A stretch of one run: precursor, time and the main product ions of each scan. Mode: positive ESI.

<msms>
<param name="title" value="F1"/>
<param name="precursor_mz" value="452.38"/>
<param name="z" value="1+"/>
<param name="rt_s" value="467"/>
<mz_array>327.0779 369.1248 452.3785</mz_array>
<intensity_array>100 35 12</intensity_array>
</msms>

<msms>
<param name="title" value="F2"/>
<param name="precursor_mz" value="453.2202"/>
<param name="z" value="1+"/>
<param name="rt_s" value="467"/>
<mz_array>327.0778 328.0813 369.1246 370.1270</mz_array>
<intensity_array>100 14 28 5</intensity_array>
</msms>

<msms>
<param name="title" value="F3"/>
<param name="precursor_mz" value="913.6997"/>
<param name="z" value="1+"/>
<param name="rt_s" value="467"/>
<mz_array>174.9899 185.0106 187.0263 189.0056 199.0263 203.0212 213.0419 255.0890 483.2981 484.3051 485.3133 486.3163</mz_array>
<intensity_array>4 6 5 9 6 5 4 4 33 7 100 23</intensity_array>
</msms>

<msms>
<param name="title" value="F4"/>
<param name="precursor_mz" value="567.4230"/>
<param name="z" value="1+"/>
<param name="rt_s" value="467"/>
<mz_array>311.2917 507.4019 508.4060 567.4244</mz_array>
<intensity_array>17 100 29 74</intensity_array>
</msms>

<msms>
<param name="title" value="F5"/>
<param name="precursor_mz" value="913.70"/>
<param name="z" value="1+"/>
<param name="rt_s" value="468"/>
<mz_array>173.0111 174.9902 185.0105 187.0265 189.0058 199.0263 203.0210 213.0414 215.0579 229.0720 255.0888 269.1040 483.2975 484.3015 485.3127 486.3163 487.3092</mz_array>
<intensity_array>5 6 7 5 13 7 7 4 5 5 5 5 31 15 100 50 45</intensity_array>
</msms>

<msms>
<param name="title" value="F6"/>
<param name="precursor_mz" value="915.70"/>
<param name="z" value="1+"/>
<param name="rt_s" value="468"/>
<mz_array>185.0104 187.0060 189.0054 191.0010 201.0220 205.0168 257.0828 483.2973 484.3007 485.3058 486.3159 487.3093 488.3117</mz_array>
<intensity_array>4 6 8 8 5 4 5 12 15 52 48 100 20</intensity_array>
</msms>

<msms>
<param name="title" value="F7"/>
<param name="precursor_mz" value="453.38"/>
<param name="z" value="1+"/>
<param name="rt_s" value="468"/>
<mz_array>327.0777 328.0810 369.1247 370.1276 411.1719 453.3828</mz_array>
<intensity_array>100 17 35 8 4 5</intensity_array>
</msms>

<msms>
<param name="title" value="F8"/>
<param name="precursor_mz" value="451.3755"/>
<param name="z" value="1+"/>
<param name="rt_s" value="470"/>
<mz_array>102.9167 119.8693 267.8427 267.9938 270.0354 327.0786 369.1252 411.1702 413.4497 451.3739</mz_array>
<intensity_array>4 4 5 5 5 56 33 5 4 100</intensity_array>
</msms>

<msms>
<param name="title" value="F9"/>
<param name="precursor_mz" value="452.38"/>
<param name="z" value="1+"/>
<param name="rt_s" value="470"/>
<mz_array>327.0782 369.1251 411.1729 452.3796</mz_array>
<intensity_array>100 55 9 10</intensity_array>
</msms>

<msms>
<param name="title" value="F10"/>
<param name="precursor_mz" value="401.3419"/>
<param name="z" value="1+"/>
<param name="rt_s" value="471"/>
<mz_array>67.0549 69.0705 81.0704 83.0860 93.0703 95.0859 97.1015 107.0859 109.1015 110.1046 111.1170 121.1013 123.1170 135.1169 137.1324 149.1324 153.0909 163.1481 177.1636 191.1792 205.1952 283.2630</mz_array>
<intensity_array>11 16 22 10 9 73 8 23 100 7 11 28 30 25 9 22 9 15 10 11 11 31</intensity_array>
</msms>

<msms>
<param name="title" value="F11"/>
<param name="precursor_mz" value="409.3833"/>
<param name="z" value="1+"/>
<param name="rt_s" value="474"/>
<mz_array>69.0705 81.0704 83.0860 95.0859 97.1016 107.0858 109.1015 119.0858 121.1014 123.1170 133.1012 135.1168 137.1325 147.1168 149.1325 161.1325 163.1480 175.1480 189.1637 191.1794 203.1797 409.3844</mz_array>
<intensity_array>34 56 23 100 17 41 71 18 46 47 20 45 41 23 48 25 40 15 27 35 19 15</intensity_array>
</msms>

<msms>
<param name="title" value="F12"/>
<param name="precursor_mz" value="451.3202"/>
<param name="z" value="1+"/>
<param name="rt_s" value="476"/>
<mz_array>57.0706 81.0704 95.0859 98.9845 121.0649 149.0597 161.1325 185.1327 199.0366 201.1639 203.1430 217.1590 231.1745 233.1534 234.1569 245.1534 246.1574 337.2162 355.2264 433.3096 434.3130 451.3200</mz_array>
<intensity_array>9 8 28 14 10 30 13 18 14 9 30 8 9 81 10 73 9 13 10 80 23 100</intensity_array>
</msms>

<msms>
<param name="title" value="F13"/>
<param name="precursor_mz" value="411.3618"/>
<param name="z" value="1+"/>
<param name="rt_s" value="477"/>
<mz_array>57.0706 67.0548 69.0705 71.0861 81.0704 83.0860 93.0702 95.0859 97.1016 105.0701 107.0858 109.1015 119.0859 121.1013 123.1170 133.1011 135.1169 147.1169 149.1324 157.1013 159.1170 161.1323</mz_array>
<intensity_array>39 32 74 32 93 37 28 100 29 26 38 52 24 36 31 26 26 29 23 28 32 22</intensity_array>
</msms>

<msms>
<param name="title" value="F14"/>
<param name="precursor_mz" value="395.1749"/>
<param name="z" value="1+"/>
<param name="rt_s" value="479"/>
<mz_array>57.0705 98.0967 99.1000 182.1538 311.1168 312.1194</mz_array>
<intensity_array>4 100 4 16 52 7</intensity_array>
</msms>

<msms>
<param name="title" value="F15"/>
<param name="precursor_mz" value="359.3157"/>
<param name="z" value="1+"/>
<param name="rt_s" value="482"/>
<mz_array>55.0550 57.0342 57.0706 67.0549 69.0705 71.0862 72.0893 81.0704 83.0860 85.1017 95.0860 97.1016 105.0704 109.1015 111.1171 116.0531 123.1169</mz_array>
<intensity_array>15 9 100 22 17 94 5 35 22 58 59 21 4 26 8 10 10</intensity_array>
</msms>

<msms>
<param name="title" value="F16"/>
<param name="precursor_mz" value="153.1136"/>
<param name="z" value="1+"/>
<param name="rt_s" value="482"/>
<mz_array>56.0502 58.0659 68.0500 69.0453 70.0658 71.0610 72.0814 83.0610 85.0765 95.0608 97.0763 107.0857 109.0763 110.0716 111.0802 111.0919 111.9686 112.0873 113.1078 126.1028 136.0869 153.1134</mz_array>
<intensity_array>3 4 5 6 18 6 5 5 15 16 4 3 6 21 12 26 3 66 4 5 26 100</intensity_array>
</msms>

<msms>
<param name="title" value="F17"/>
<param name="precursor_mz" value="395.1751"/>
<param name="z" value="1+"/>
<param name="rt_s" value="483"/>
<mz_array>57.0706 69.0705 98.0968 99.1001 182.1539 311.1170 312.1198</mz_array>
<intensity_array>4 7 100 4 16 54 7</intensity_array>
</msms>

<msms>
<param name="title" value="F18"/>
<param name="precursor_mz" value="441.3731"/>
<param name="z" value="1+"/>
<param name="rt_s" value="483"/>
<mz_array>69.0705 81.0703 83.0860 93.0703 95.0859 107.0858 109.1014 119.0857 121.1014 123.1170 127.1119 133.1012 135.1168 137.1325 147.1167 149.1325 161.1325 163.1480 175.1480 177.1637 189.1636 203.1794</mz_array>
<intensity_array>15 42 18 19 100 45 88 24 76 31 20 34 49 36 32 26 26 26 21 68 17 30</intensity_array>
</msms>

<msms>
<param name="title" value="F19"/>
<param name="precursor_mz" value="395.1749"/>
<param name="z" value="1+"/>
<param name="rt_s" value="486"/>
<mz_array>64.0340 98.0967 99.0999 182.1538 311.1169 312.1193</mz_array>
<intensity_array>4 100 5 16 53 7</intensity_array>
</msms>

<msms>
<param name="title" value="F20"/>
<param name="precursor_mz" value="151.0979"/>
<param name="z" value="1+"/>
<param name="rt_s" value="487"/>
<mz_array>64.0899 67.0298 68.0501 69.0453 70.0658 82.0655 83.0609 84.0561 93.0452 93.0703 95.0608 97.0765 107.0606 109.0651 109.0764 110.0716 111.0794 112.0826 122.0715 124.0871 134.0712 151.0977</mz_array>
<intensity_array>4 4 17 10 4 7 10 5 4 4 4 5 4 3 16 48 65 3 5 16 13 100</intensity_array>
</msms>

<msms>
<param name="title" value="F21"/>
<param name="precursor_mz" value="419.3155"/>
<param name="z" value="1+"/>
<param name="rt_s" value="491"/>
<mz_array>57.0706 63.9209 81.0704 89.0600 93.0702 105.0702 107.0858 109.1014 121.0649 133.1012 134.1043 135.1168 161.0959 179.1065 180.1099</mz_array>
<intensity_array>4 5 4 4 19 6 37 4 10 48 4 20 47 100 9</intensity_array>
</msms>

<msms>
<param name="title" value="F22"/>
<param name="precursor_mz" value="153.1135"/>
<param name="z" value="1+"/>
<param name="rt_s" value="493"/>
<mz_array>56.0501 58.0658 59.0611 68.0501 69.0453 70.0658 71.0610 72.0449 72.0814 83.0608 85.0765 95.0608 97.0765 109.0764 110.0716 111.0800 111.0918 112.0873 113.1075 126.1028 136.0869 153.1134</mz_array>
<intensity_array>3 4 4 7 6 22 6 4 6 6 17 18 5 9 26 15 28 67 4 5 28 100</intensity_array>
</msms>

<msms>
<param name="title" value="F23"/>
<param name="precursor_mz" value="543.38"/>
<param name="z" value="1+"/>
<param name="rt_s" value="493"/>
<mz_array>95.0859 507.4019 508.4051 543.3856</mz_array>
<intensity_array>5 100 23 10</intensity_array>
</msms>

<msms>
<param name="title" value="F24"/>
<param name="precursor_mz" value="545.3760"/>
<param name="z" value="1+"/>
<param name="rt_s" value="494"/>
<mz_array>53.9135 57.0706 81.0703 95.0862 101.0841 122.9435 227.8860 246.0348 305.7188 507.4029 508.4026 512.4878 532.4234</mz_array>
<intensity_array>10 14 18 22 9 10 10 10 11 100 60 11 12</intensity_array>
</msms>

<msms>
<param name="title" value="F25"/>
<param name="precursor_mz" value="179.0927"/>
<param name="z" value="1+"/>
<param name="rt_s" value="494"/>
<mz_array>56.0133 68.0500 95.0607 96.0558 97.0400 97.0763 110.0715 120.0558 136.0869 137.0821 138.0854 138.1023 139.0977 161.0821 179.0929</mz_array>
<intensity_array>19 5 26 5 17 7 10 5 13 100 5 7 6 4 18</intensity_array>
</msms>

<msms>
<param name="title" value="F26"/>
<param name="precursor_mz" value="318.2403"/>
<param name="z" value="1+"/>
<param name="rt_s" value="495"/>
<mz_array>69.0706 81.0705 107.0855 109.1012 119.0860 121.1016 123.1170 125.0008 135.1165 147.1164 163.1482 175.1475 233.2735 318.2400</mz_array>
<intensity_array>4 5 4 4 4 4 3 2 4 4 4 3 3 100</intensity_array>
</msms>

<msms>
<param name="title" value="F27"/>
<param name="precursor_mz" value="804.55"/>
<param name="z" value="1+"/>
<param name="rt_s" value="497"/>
<mz_array>171.0051 189.0160 301.1406 302.1448 413.2661 414.2692 415.2714</mz_array>
<intensity_array>20 30 68 18 100 54 6</intensity_array>
</msms>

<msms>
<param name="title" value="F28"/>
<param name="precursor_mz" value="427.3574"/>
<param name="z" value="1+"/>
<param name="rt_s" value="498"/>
<mz_array>69.0705 81.0704 83.0860 93.0702 95.0860 107.0859 109.1015 111.1171 119.0857 121.1014 123.1170 133.1012 135.1169 137.1325 147.1168 149.1325 161.1324 163.1481 175.1481 177.1638 191.1794 203.1794</mz_array>
<intensity_array>30 30 15 16 88 48 100 19 19 53 34 22 27 18 19 25 22 25 16 17 16 30</intensity_array>
</msms>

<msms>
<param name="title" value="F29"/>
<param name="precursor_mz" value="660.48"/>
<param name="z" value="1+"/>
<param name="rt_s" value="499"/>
<mz_array>63.9226 63.9263 321.1675 375.2001 376.2024 660.4744</mz_array>
<intensity_array>2 1 1 3 1 100</intensity_array>
</msms>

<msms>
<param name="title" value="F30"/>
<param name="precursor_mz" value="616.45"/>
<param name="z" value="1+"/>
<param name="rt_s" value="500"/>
<mz_array>64.0070 331.1730 616.4484</mz_array>
<intensity_array>3 3 100</intensity_array>
</msms>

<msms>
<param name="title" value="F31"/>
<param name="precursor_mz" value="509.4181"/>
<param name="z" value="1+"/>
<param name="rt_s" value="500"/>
<mz_array>57.0706 63.9808 63.9846 75.9671 89.0598 257.8345 332.2053 347.0753 509.4189</mz_array>
<intensity_array>3 9 44 3 10 3 3 4 100</intensity_array>
</msms>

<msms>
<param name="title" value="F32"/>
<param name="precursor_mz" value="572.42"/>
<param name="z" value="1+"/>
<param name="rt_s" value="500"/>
<mz_array>63.9331 63.9369 287.1466 288.1498 572.4219</mz_array>
<intensity_array>2 1 4 1 100</intensity_array>
</msms>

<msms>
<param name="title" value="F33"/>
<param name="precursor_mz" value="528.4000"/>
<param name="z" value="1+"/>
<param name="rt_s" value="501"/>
<mz_array>243.1206 528.3960</mz_array>
<intensity_array>3 100</intensity_array>
</msms>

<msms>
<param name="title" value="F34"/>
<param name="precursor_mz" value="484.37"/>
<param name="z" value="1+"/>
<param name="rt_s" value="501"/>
<mz_array>64.0054 64.0093 199.0941 484.3690</mz_array>
<intensity_array>1 1 1 100</intensity_array>
</msms>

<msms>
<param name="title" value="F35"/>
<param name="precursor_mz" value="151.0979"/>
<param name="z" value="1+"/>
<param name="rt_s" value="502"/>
<mz_array>56.0502 67.0297 68.0501 69.0453 70.0657 82.0655 83.0608 84.0561 93.0452 95.0608 97.0764 107.0606 109.0649 109.0763 110.0716 111.0794 112.0829 122.0713 124.0871 134.0712 135.0918 151.0977</mz_array>
<intensity_array>4 5 18 15 5 6 12 6 4 4 6 4 3 17 50 68 3 9 19 12 4 100</intensity_array>
</msms>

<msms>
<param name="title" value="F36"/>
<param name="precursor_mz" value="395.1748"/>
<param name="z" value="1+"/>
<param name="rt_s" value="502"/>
<mz_array>57.0706 98.0968 99.0999 182.1538 311.1169 312.1196</mz_array>
<intensity_array>4 100 4 17 49 6</intensity_array>
</msms>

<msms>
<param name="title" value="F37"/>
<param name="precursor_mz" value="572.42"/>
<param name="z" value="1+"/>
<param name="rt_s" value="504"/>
<mz_array>89.0604 95.0861 121.1015 287.1473 288.1494 572.4214</mz_array>
<intensity_array>2 1 1 3 1 100</intensity_array>
</msms>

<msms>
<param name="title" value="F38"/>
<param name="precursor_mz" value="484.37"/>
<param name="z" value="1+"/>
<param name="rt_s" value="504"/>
<mz_array>65.9467 89.0603 95.0859 199.0945 484.3693</mz_array>
<intensity_array>1 2 1 1 100</intensity_array>
</msms>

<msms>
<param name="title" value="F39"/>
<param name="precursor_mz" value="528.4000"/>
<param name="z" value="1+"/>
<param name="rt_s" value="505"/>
<mz_array>89.0602 95.0861 243.1192 528.3953</mz_array>
<intensity_array>2 1 3 100</intensity_array>
</msms>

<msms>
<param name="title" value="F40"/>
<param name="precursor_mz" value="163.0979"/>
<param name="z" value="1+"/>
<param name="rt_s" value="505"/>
<mz_array>54.0346 81.0453 82.0532 95.0609 97.0764 107.0860 113.9639 120.0560 121.0642 121.0761 122.0716 123.0792 136.0870 140.0822 146.0714 163.0979</mz_array>
<intensity_array>90 68 5 11 6 4 10 5 10 6 98 7 41 6 5 100</intensity_array>
</msms>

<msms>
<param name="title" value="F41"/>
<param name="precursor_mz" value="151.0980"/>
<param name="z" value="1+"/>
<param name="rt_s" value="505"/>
<mz_array>56.0502 67.0297 68.0502 69.0454 70.0657 81.0452 82.0657 83.0609 84.0561 93.0453 95.0609 97.0764 107.0608 109.0765 110.0717 110.0834 111.0795 122.0716 124.0872 134.0714 135.0922 151.0979</mz_array>
<intensity_array>4 5 18 14 4 4 7 9 6 4 4 6 4 17 48 6 65 7 18 14 4 100</intensity_array>
</msms>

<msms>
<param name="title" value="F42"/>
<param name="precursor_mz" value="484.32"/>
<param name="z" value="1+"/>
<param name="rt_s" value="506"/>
<mz_array>109.0265 159.0086 160.0120</mz_array>
<intensity_array>10 100 8</intensity_array>
</msms>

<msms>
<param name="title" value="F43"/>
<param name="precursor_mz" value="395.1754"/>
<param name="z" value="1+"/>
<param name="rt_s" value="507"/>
<mz_array>98.0969 99.1002 182.1541 311.1174 312.1202</mz_array>
<intensity_array>100 4 16 50 6</intensity_array>
</msms>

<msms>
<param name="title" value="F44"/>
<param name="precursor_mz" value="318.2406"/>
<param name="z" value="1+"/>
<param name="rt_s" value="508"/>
<mz_array>81.0601 95.0856 107.0856 161.1482 171.0324 285.7516 301.0136 318.2404</mz_array>
<intensity_array>2 3 2 3 3 2 2 100</intensity_array>
</msms>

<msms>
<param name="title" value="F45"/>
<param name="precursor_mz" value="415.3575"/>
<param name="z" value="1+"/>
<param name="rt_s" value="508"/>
<mz_array>57.0707 69.0705 71.0862 81.0704 83.0861 95.0860 97.1016 107.0858 109.1016 111.1171 121.1015 123.1170 135.1171 145.1013 147.1172 149.1325 157.1013 159.1167 175.1119 379.3361 397.3471 415.3576</mz_array>
<intensity_array>36 36 31 100 37 86 45 28 45 20 25 31 32 24 25 22 32 31 56 28 57 81</intensity_array>
</msms>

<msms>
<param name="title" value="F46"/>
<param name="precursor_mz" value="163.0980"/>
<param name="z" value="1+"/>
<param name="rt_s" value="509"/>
<mz_array>54.0346 81.0452 82.0531 95.0608 97.0764 107.0858 113.9639 120.0559 121.0642 121.0762 122.0715 123.0790 136.0870 140.0818 146.0711 163.0978</mz_array>
<intensity_array>89 76 6 12 4 5 5 4 8 7 99 7 38 6 5 100</intensity_array>
</msms>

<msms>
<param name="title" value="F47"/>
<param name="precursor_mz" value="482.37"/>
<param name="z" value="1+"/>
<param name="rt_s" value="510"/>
<mz_array>81.0705 89.0602 95.0858 482.3683</mz_array>
<intensity_array>1 4 1 100</intensity_array>
</msms>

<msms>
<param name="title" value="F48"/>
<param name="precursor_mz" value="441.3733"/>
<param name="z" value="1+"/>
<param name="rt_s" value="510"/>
<mz_array>67.0549 69.0705 81.0704 83.0860 93.0703 95.0859 107.0858 109.1014 111.1171 119.0857 121.1013 123.1169 133.1010 135.1168 137.1324 149.1325 161.1323 163.1480 175.1480 177.1637 205.1951 221.1538</mz_array>
<intensity_array>12 22 38 14 12 92 29 100 12 11 37 44 11 27 22 27 12 25 27 13 12 17</intensity_array>
</msms>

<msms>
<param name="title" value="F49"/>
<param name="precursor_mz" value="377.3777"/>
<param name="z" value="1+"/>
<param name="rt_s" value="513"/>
<mz_array>55.0549 57.0706 67.0548 69.0705 71.0861 79.0548 81.0704 83.0860 85.1016 93.0702 95.0859 97.1015 107.0858 109.1014 111.1170 121.1013 123.1169 125.1324 135.1168 137.1324 149.1322 359.3662</mz_array>
<intensity_array>34 52 35 100 35 7 64 84 18 15 70 83 12 46 31 27 21 6 19 9 10 7</intensity_array>
</msms>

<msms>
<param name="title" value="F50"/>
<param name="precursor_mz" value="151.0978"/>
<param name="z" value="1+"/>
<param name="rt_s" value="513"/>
<mz_array>56.0502 67.0296 68.0501 69.0453 70.0657 82.0656 83.0609 84.0560 95.0607 97.0763 109.0763 110.0715 110.0833 111.0794 111.0909 112.0827 122.0713 123.0916 124.0870 134.0712 135.0916 151.0976</mz_array>
<intensity_array>4 6 14 14 5 5 11 6 5 6 18 50 7 62 8 3 7 4 17 14 6 100</intensity_array>
</msms>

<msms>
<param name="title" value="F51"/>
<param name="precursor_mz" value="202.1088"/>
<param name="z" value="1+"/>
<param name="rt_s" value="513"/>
<mz_array>79.0295 93.0451 120.0558 121.0639 134.0713 145.1010 161.0821 162.0889 175.0977 179.0926 202.1086</mz_array>
<intensity_array>7 6 20 6 7 4 100 7 5 6 23</intensity_array>
</msms>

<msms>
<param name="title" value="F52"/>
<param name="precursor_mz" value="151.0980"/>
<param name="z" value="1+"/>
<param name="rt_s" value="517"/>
<mz_array>56.0502 67.0298 68.0501 69.0454 70.0658 82.0657 83.0609 84.0562 93.0452 94.0656 95.0608 97.0765 107.0609 109.0766 110.0717 111.0795 122.0715 123.0921 124.0871 134.0714 135.0919 151.0977</mz_array>
<intensity_array>4 6 16 14 5 7 10 7 4 3 5 7 4 18 50 71 6 4 19 13 7 100</intensity_array>
</msms>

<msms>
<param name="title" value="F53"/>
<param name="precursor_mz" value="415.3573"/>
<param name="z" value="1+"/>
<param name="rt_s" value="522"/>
<mz_array>64.0568 67.0550 69.0705 81.0704 83.0862 93.0704 95.0860 97.1015 107.0858 109.1015 111.1169 121.1013 123.1171 135.1170 137.1326 149.1325 151.0756 161.1321 163.1484 177.1639 191.1795 205.1948</mz_array>
<intensity_array>23 10 17 28 11 11 85 8 23 100 11 34 20 22 12 17 14 12 19 13 13 13</intensity_array>
</msms>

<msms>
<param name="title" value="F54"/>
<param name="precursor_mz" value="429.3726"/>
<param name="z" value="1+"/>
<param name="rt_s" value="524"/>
<mz_array>57.0706 69.0705 71.0861 81.0704 83.0861 85.1017 95.0859 97.1016 107.0857 109.1015 123.1170 135.1168 145.1010 157.1013 159.1165 163.1116 165.0910 173.1324 175.1118 311.2944 411.3620 429.3732</mz_array>
<intensity_array>50 53 50 100 39 39 96 32 25 50 29 30 25 28 34 30 90 25 60 69 51 67</intensity_array>
</msms>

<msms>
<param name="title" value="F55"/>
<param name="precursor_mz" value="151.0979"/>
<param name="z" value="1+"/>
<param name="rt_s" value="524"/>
<mz_array>56.0502 67.0297 68.0501 69.0454 70.0657 81.0451 82.0656 83.0610 84.0562 93.0452 95.0608 97.0764 107.0606 109.0765 110.0716 111.0795 122.0715 123.0920 124.0871 134.0713 135.0918 151.0977</mz_array>
<intensity_array>4 6 15 15 4 3 7 11 8 3 4 8 3 19 51 69 7 3 19 13 7 100</intensity_array>
</msms>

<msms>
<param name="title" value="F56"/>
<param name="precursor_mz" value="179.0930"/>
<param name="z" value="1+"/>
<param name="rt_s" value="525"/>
<mz_array>56.0140 68.0502 95.0610 97.0403 97.0767 110.0719 112.0875 120.0562 122.0718 136.0873 137.0825 137.1077 138.1026 139.0981 161.0823 162.1028 179.0932</mz_array>
<intensity_array>29 5 26 19 7 10 6 5 4 15 100 4 10 4 5 8 19</intensity_array>
</msms>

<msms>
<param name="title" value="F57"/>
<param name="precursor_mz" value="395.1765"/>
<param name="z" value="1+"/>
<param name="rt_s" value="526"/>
<mz_array>98.0972 99.1005 182.1546 311.1183 312.1212</mz_array>
<intensity_array>100 5 16 51 7</intensity_array>
</msms>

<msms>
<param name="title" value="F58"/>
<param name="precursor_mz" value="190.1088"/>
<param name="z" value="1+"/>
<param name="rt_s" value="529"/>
<mz_array>66.0344 67.0296 80.0500 81.0452 83.0607 95.0609 107.0606 108.0560 109.0762 110.0714 122.0715 124.0872 132.0555 147.0662 148.0868 149.0820 150.0899 150.1024 163.0978 167.0064 173.0821 190.1083</mz_array>
<intensity_array>12 18 20 11 6 6 37 15 9 9 16 6 7 9 55 100 28 7 20 7 19 47</intensity_array>
</msms>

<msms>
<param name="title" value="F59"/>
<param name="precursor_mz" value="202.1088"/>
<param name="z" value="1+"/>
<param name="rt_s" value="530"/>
<mz_array>79.0296 93.0451 120.0558 121.0640 134.0713 161.0821 162.0882 175.0974 179.0927 202.1086</mz_array>
<intensity_array>5 6 17 4 6 100 7 4 6 18</intensity_array>
</msms>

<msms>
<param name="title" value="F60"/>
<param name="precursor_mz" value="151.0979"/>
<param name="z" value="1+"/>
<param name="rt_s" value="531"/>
<mz_array>56.0503 58.0659 67.0297 68.0501 69.0453 70.0657 81.0454 82.0657 83.0609 84.0561 95.0608 97.0764 107.0607 109.0765 110.0716 111.0795 122.0714 123.0921 124.0871 134.0712 135.0917 151.0977</mz_array>
<intensity_array>4 3 7 13 14 5 3 7 10 7 5 6 4 18 49 66 7 3 18 12 6 100</intensity_array>
</msms>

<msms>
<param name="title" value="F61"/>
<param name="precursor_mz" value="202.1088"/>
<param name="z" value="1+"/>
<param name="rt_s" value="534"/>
<mz_array>79.0296 93.0451 120.0558 121.0641 134.0715 161.0821 162.0890 175.0978 179.0927 202.1087</mz_array>
<intensity_array>5 6 16 4 6 100 8 4 5 19</intensity_array>
</msms>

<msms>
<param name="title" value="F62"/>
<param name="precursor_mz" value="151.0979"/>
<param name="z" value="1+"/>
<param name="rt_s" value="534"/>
<mz_array>56.0502 67.0297 68.0331 68.0501 69.0453 70.0658 82.0656 83.0609 84.0562 93.0450 95.0607 97.0764 109.0764 110.0716 110.0835 111.0795 122.0713 123.0920 124.0871 134.0712 135.0918 151.0977</mz_array>
<intensity_array>4 8 4 13 10 5 6 12 6 3 5 6 17 50 7 64 6 4 17 13 8 100</intensity_array>
</msms>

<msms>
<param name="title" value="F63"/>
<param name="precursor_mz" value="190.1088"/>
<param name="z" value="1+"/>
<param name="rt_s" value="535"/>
<mz_array>66.0345 67.0296 80.0500 81.0452 95.0606 107.0607 108.0562 109.0762 110.0717 111.0793 122.0714 124.0869 136.0868 147.0665 148.0867 149.0820 150.0895 150.1023 163.0976 167.0069 173.0824 190.1080</mz_array>
<intensity_array>13 12 19 7 7 30 15 8 9 6 14 7 7 7 49 100 24 6 19 6 14 46</intensity_array>
</msms>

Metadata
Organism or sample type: Euphorbiaceae
MS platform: Q-Exactive Plus
Preparation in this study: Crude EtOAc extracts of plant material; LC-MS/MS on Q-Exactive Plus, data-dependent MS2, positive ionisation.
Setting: New Caledonia
Method: Q-Exactive Plus, ddMS2, positive mode
Extract: ethyl acetate
Material: plant crude extract
Dataset: New Caledonian Euphorbiaceae part2
